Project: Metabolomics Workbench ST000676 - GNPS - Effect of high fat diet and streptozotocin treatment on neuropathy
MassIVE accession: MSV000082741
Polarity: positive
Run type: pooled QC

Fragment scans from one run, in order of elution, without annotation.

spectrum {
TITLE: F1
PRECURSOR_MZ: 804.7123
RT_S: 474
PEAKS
184.0723: 2
606.6125: 4
622.6095: 10
623.6157: 22
624.6187: 62
640.6229: 15
641.6269: 35
642.6308: 100
}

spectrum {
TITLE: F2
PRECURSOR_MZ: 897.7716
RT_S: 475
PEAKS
208.0014: 5
264.2675: 4
612.5958: 6
630.6213: 17
648.6386: 6
712.6034: 5
712.6394: 14
713.6486: 5
792.6736: 41
810.6846: 21
832.6589: 17
839.6808: 12
839.7189: 10
897.7745: 100
}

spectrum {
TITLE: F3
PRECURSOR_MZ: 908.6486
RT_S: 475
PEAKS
430.3327: 10
490.3578: 30
502.3735: 1
610.3955: 2
790.6031: 2
790.6496: 2
790.7103: 1
848.6318: 15
850.6271: 1
850.6484: 4
850.6771: 10
850.7122: 1
855.7292: 1
908.6528: 100
}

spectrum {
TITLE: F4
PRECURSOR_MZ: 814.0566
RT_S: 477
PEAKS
124.9998: 3
184.0733: 100
264.2687: 8
604.6036: 3
616.6030: 18
633.6266: 3
634.6140: 21
652.6228: 3
795.6788: 14
796.6670: 54
}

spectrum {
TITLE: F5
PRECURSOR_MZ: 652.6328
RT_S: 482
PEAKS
252.2649: 3
263.2347: 3
264.2679: 8
282.2782: 2
285.3011: 3
355.2856: 21
379.2828: 22
381.2992: 10
407.3177: 12
409.3338: 2
547.4748: 16
575.5079: 12
616.6047: 9
634.6303: 100
}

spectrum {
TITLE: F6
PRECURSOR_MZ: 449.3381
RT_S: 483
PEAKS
59.0634: 57
149.0332: 2
368.3339: 3
449.3352: 100
}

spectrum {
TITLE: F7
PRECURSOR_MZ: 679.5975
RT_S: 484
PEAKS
59.0632: 12
380.2831: 5
381.2986: 4
382.3035: 6
407.3169: 6
408.3195: 4
551.3309: 3
574.4929: 6
603.6047: 3
607.3979: 4
661.6237: 7
663.4617: 5
667.5281: 5
679.5905: 100
}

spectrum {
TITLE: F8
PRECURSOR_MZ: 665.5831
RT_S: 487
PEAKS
337.2701: 10
339.2908: 10
340.2915: 10
342.3081: 15
343.3121: 13
365.3024: 10
366.3090: 13
368.3257: 10
497.2755: 10
553.3366: 12
609.4031: 16
630.5552: 77
648.5613: 35
665.5856: 100
}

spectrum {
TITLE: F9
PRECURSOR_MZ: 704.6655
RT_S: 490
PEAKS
59.0630: 12
184.0725: 4
265.2646: 2
313.2696: 2
341.2979: 2
365.2784: 1
392.2863: 2
563.5407: 3
628.5924: 4
628.6136: 5
646.6093: 4
686.6880: 1
687.5482: 4
704.6642: 100
}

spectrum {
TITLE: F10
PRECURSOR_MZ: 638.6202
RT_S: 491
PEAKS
263.2347: 2
264.2661: 4
337.2716: 24
339.2878: 34
341.3046: 31
509.1817: 3
602.5873: 4
603.5350: 100
620.5950: 12
621.3104: 11
621.5509: 6
}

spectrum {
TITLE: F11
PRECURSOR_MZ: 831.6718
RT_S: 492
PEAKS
184.0732: 11
264.2686: 4
265.2710: 5
631.6215: 7
632.6240: 7
633.6279: 16
649.6323: 7
650.6348: 9
651.6388: 19
669.6517: 3
811.6868: 3
812.6874: 3
813.6911: 78
831.6746: 100
}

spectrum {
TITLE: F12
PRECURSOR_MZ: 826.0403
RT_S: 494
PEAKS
262.2535: 13
263.2571: 6
264.2661: 3
626.6274: 2
627.6273: 9
628.6316: 3
629.6271: 3
645.6412: 36
646.6218: 3
663.6429: 4
664.6712: 3
766.6138: 3
807.6899: 100
808.6760: 4
}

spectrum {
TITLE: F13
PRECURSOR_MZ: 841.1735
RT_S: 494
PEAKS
184.0729: 100
656.6128: 2
811.6301: 3
823.6775: 3
823.7068: 3
839.0305: 3
841.1699: 72
}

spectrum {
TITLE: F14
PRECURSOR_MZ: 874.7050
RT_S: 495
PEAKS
184.0733: 14
689.6447: 49
815.6995: 8
816.7034: 100
}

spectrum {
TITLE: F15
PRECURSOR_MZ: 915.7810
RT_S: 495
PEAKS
88.1127: 3
184.0731: 8
630.6229: 3
648.6212: 3
689.6361: 2
810.6796: 15
815.6927: 9
815.7217: 4
828.6922: 5
830.6881: 2
856.6638: 2
857.6810: 100
915.7897: 72
}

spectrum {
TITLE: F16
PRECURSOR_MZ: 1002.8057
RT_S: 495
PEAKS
175.1193: 54
575.5264: 1
779.6241: 4
828.6978: 2
838.6870: 4
865.6153: 2
925.6363: 15
925.6613: 11
944.7521: 3
985.6562: 22
1002.8052: 100
}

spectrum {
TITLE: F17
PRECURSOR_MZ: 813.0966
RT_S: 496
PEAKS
184.0724: 3
252.2675: 3
264.2678: 35
265.2709: 3
282.2792: 3
602.6234: 2
614.6206: 16
615.6262: 2
616.6385: 2
632.6334: 55
633.6342: 9
650.6392: 12
794.6863: 100
795.6872: 20
}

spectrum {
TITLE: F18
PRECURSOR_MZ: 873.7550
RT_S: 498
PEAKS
184.0724: 16
634.6378: 2
635.6414: 3
688.6298: 17
796.6947: 3
797.6953: 11
815.6997: 94
873.7504: 100
}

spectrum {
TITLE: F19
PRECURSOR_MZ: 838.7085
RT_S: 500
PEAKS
264.2685: 15
292.2997: 5
628.6386: 2
640.6387: 14
642.6544: 2
655.6182: 5
658.6503: 45
676.6600: 7
779.6134: 9
820.7027: 100
838.7009: 90
}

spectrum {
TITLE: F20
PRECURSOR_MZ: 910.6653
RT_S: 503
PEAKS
432.3518: 4
492.3706: 32
504.3684: 1
552.3952: 3
612.4135: 2
850.6464: 13
851.5732: 1
851.6055: 1
852.6787: 2
910.6633: 100
}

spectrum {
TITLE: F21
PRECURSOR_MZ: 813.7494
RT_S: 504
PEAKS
184.0735: 4
264.2691: 15
265.2726: 11
282.2798: 2
603.6248: 3
614.6221: 3
615.6281: 17
617.6422: 3
632.6348: 10
633.6381: 50
651.6487: 8
795.6902: 100
}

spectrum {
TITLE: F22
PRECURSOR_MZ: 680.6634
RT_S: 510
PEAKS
263.2357: 3
381.2999: 5
383.3155: 36
407.3160: 52
409.3323: 8
439.2028: 4
495.2660: 19
551.3297: 24
575.5031: 55
607.3913: 34
663.4545: 100
}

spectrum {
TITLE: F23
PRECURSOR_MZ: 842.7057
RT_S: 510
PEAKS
184.0727: 13
185.0755: 1
264.2688: 4
632.6351: 2
644.6330: 12
645.6176: 2
646.6428: 1
662.6483: 18
679.6702: 2
680.6777: 7
824.6965: 38
842.6948: 100
}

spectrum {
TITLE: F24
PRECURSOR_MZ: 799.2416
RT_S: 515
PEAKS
59.0641: 8
149.0203: 9
184.0739: 17
264.2677: 19
340.2951: 9
391.2865: 42
392.2865: 54
601.6007: 8
618.6358: 9
684.6138: 12
778.6082: 9
780.6457: 9
781.6753: 75
799.2515: 100
}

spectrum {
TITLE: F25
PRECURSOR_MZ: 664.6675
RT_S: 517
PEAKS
264.2682: 22
341.3036: 16
439.2026: 10
440.2041: 11
495.2565: 19
496.2676: 71
551.3233: 12
552.3302: 72
607.3923: 11
608.3953: 100
629.5331: 14
646.6478: 80
647.6649: 16
664.6661: 92
}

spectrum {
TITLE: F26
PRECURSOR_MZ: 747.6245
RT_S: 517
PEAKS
59.0614: 16
184.0714: 70
339.2983: 4
340.2937: 5
605.5484: 7
606.5603: 100
630.6154: 7
630.6367: 11
632.5552: 8
648.6058: 9
649.5107: 23
649.5245: 6
729.7354: 8
730.5878: 6
}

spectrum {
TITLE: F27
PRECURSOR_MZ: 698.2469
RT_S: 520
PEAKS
59.0630: 7
221.0849: 30
280.2661: 6
281.0624: 10
295.1004: 30
295.1228: 6
369.1211: 7
413.3243: 24
600.4854: 20
616.4301: 24
662.6567: 9
680.6386: 9
681.4471: 22
698.2482: 100
}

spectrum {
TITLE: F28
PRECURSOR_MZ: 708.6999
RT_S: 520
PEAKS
59.0630: 11
409.3251: 7
411.3432: 7
430.2415: 4
551.3286: 8
607.3860: 7
607.4052: 4
663.4529: 22
663.4793: 7
690.6545: 4
690.6828: 10
691.4939: 14
691.6373: 4
708.6987: 100
}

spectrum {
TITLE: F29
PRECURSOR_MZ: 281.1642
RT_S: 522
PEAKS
121.0266: 3
122.0287: 2
123.0351: 3
149.0240: 54
150.0267: 80
151.0282: 100
205.0881: 3
206.0896: 5
207.0919: 18
281.1675: 23
}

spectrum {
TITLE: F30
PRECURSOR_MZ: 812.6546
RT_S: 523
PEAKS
184.0719: 2
264.2689: 9
339.2893: 2
390.2775: 4
392.2927: 5
421.3660: 12
423.3826: 11
614.6236: 6
627.5319: 3
632.6322: 21
650.6439: 4
671.6335: 8
794.6860: 48
812.6616: 100
}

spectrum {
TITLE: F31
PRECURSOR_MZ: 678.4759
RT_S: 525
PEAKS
59.0633: 4
264.2689: 21
282.2812: 5
292.2994: 8
563.5474: 2
630.6557: 4
642.6658: 11
660.6605: 100
661.4518: 4
678.4772: 37
}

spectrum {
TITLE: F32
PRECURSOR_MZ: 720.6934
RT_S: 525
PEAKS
263.2384: 4
265.2548: 4
342.3068: 7
418.3417: 7
419.3457: 5
421.3279: 85
423.3470: 77
579.5359: 12
601.5184: 100
605.5502: 67
685.6055: 5
702.6820: 4
703.6080: 21
703.6570: 5
}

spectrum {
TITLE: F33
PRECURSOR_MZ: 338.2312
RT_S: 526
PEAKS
59.0627: 100
60.0674: 26
60.0838: 53
83.0878: 4
135.1135: 4
149.0284: 5
171.1357: 6
236.1393: 6
254.1863: 8
256.2601: 8
279.1584: 18
303.2661: 6
303.3043: 4
321.3165: 4
}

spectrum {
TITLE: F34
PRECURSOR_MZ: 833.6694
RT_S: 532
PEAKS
689.6435: 4
690.6483: 16
691.6463: 18
692.6552: 95
833.6757: 100
}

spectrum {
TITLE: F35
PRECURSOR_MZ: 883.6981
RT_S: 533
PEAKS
184.0728: 10
689.6454: 3
711.6240: 7
835.6118: 14
872.7128: 100
873.7181: 7
883.7030: 28
}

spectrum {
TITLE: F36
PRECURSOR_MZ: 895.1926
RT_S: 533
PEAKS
146.9807: 11
689.6449: 27
690.6534: 10
711.6270: 80
712.6270: 38
835.6196: 100
836.6226: 69
892.8293: 4
895.1924: 46
}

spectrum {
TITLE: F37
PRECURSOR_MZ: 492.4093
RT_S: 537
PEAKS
60.0826: 3
102.1281: 100
149.0211: 2
383.0497: 17
391.2841: 8
411.0961: 3
411.1161: 3
475.2814: 9
492.4048: 42
}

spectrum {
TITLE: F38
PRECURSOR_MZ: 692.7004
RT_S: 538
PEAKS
59.0627: 8
265.2499: 2
301.1375: 7
302.1463: 3
413.2668: 10
414.2701: 12
577.5175: 58
634.6478: 2
634.6713: 2
675.4749: 2
675.5112: 1
692.7060: 100
}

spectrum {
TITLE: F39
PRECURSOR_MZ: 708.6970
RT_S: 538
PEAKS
59.0633: 7
263.2396: 3
264.2781: 2
265.2572: 2
407.3146: 39
409.3345: 39
411.3468: 28
435.3431: 8
437.3660: 4
575.5026: 7
603.5333: 70
632.6395: 5
650.6566: 2
708.6970: 100
}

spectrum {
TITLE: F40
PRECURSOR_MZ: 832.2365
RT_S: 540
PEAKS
184.0719: 3
221.0841: 4
281.0521: 7
341.0192: 3
355.0705: 21
415.0374: 2
429.0890: 4
503.1082: 4
577.1254: 2
647.5983: 2
689.6459: 6
690.6452: 39
691.6508: 66
832.2410: 100
}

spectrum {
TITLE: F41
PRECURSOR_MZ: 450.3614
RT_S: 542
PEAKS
59.0634: 100
60.0655: 14
60.0834: 9
85.0401: 3
88.1107: 4
149.0251: 2
341.2099: 5
}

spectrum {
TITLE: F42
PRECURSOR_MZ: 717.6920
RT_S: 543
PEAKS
184.0725: 14
429.2968: 5
430.3030: 2
602.5252: 7
682.5952: 2
699.5880: 4
700.5991: 100
717.6969: 28
}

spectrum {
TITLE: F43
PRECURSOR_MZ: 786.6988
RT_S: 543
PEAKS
88.1131: 44
184.0728: 100
392.2918: 14
395.3525: 33
489.4068: 15
491.4077: 6
601.5217: 12
606.6281: 5
624.6194: 6
624.6434: 6
645.6103: 11
699.5893: 6
768.6739: 6
769.6375: 7
}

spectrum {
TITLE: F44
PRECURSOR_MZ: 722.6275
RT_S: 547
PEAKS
59.0632: 6
397.2783: 1
421.3339: 9
423.3463: 29
425.3656: 7
549.4839: 2
603.5339: 30
607.5587: 4
617.5480: 1
663.4520: 2
704.6894: 1
705.4976: 7
705.6226: 1
722.6204: 100
}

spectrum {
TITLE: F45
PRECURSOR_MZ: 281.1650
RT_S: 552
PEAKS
121.0284: 4
122.0337: 5
123.0345: 3
149.0237: 47
150.0256: 80
151.0278: 100
205.0842: 4
206.0872: 7
207.0901: 16
281.1658: 22
}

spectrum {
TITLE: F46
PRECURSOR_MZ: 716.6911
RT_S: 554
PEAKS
59.0628: 23
339.2919: 1
601.5125: 2
699.5572: 1
699.5954: 7
714.3896: 1
716.6943: 100
}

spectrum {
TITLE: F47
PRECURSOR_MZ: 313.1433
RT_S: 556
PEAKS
85.1069: 4
91.0538: 71
121.0252: 4
149.0218: 100
181.0826: 3
205.0852: 23
210.9258: 4
212.1315: 5
271.9533: 4
281.2491: 3
313.1435: 60
}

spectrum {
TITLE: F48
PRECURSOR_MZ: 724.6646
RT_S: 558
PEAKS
88.1131: 12
339.2907: 9
340.2928: 15
341.2952: 7
423.3873: 11
424.3877: 18
425.3853: 17
549.4951: 4
637.6679: 5
664.4543: 19
687.6324: 5
689.6338: 81
707.6462: 10
724.6714: 100
}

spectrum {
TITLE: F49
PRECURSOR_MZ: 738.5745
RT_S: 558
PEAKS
102.1286: 10
411.3416: 10
437.3485: 7
438.3790: 7
439.3811: 6
440.3687: 6
464.3765: 6
604.5330: 7
605.5267: 5
637.6622: 10
680.6123: 23
680.6465: 6
703.5746: 13
738.5832: 100
}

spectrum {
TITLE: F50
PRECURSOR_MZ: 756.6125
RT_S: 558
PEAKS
337.2399: 100
367.3141: 8
390.2759: 17
416.3028: 19
418.3003: 8
551.4995: 8
551.5255: 8
573.4803: 23
641.5521: 8
696.5650: 39
696.5956: 95
697.4647: 20
697.4919: 21
739.6659: 30
}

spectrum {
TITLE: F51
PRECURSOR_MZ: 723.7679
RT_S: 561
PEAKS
88.1126: 6
337.2742: 7
338.2766: 6
339.2883: 14
340.2921: 11
423.3845: 13
424.3860: 18
425.3931: 8
426.4013: 11
607.3931: 9
663.4554: 30
688.6309: 100
706.6389: 7
723.7615: 17
}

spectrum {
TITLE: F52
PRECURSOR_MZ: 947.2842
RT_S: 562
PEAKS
59.0621: 4
184.0719: 1
831.5922: 2
864.6406: 1
887.5978: 1
887.7736: 1
888.7315: 7
889.7280: 1
894.6682: 2
894.7133: 1
895.7143: 1
923.7296: 3
929.7967: 1
947.2933: 100
}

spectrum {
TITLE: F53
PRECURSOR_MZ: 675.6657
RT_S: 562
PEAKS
360.3525: 16
640.6283: 100
658.6365: 2
675.6653: 11
}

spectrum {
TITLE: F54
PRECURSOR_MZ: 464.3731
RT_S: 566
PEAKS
74.0980: 100
88.1129: 9
292.3030: 3
310.3035: 3
343.0266: 11
381.1431: 6
382.4186: 10
423.3136: 8
429.0786: 2
429.2438: 4
431.0763: 4
464.3679: 59
}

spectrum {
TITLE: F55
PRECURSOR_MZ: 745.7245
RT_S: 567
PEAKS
184.0743: 17
185.0684: 8
339.2895: 6
603.5391: 8
604.5326: 100
605.5338: 6
630.5363: 11
630.5546: 13
685.3873: 8
685.4280: 10
727.5536: 9
728.4943: 19
728.6710: 18
745.7298: 74
}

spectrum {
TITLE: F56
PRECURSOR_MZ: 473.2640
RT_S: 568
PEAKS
59.0637: 15
88.1089: 1
301.1465: 1
325.2083: 1
378.9197: 2
413.2629: 18
413.2860: 2
473.2660: 100
}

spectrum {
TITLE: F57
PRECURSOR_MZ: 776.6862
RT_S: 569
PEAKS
184.0746: 17
339.2862: 30
477.3865: 38
479.4096: 53
503.4043: 45
505.4236: 43
519.4310: 22
521.4503: 24
533.4709: 24
575.4942: 18
591.5377: 40
591.5652: 17
603.5302: 84
661.6140: 100
}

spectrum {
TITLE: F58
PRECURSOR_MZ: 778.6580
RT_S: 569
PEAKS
116.1452: 4
193.0136: 3
221.0472: 19
237.0392: 4
461.2992: 7
473.3274: 27
489.3183: 2
491.3288: 5
605.5648: 6
713.6010: 6
725.6120: 8
731.5971: 2
743.6179: 100
761.6268: 11
}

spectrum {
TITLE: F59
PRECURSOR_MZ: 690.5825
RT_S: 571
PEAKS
205.1898: 2
219.1341: 4
245.2269: 5
261.1834: 4
413.2538: 3
413.3089: 3
453.3389: 6
481.3684: 3
575.5078: 23
655.4758: 2
673.4869: 3
673.5342: 4
673.5612: 15
690.5854: 100
}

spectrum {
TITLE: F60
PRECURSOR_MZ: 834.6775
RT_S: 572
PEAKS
88.1137: 1
184.0732: 1
575.5017: 13
603.5364: 5
747.4780: 2
774.5173: 1
831.9950: 1
834.6721: 100
}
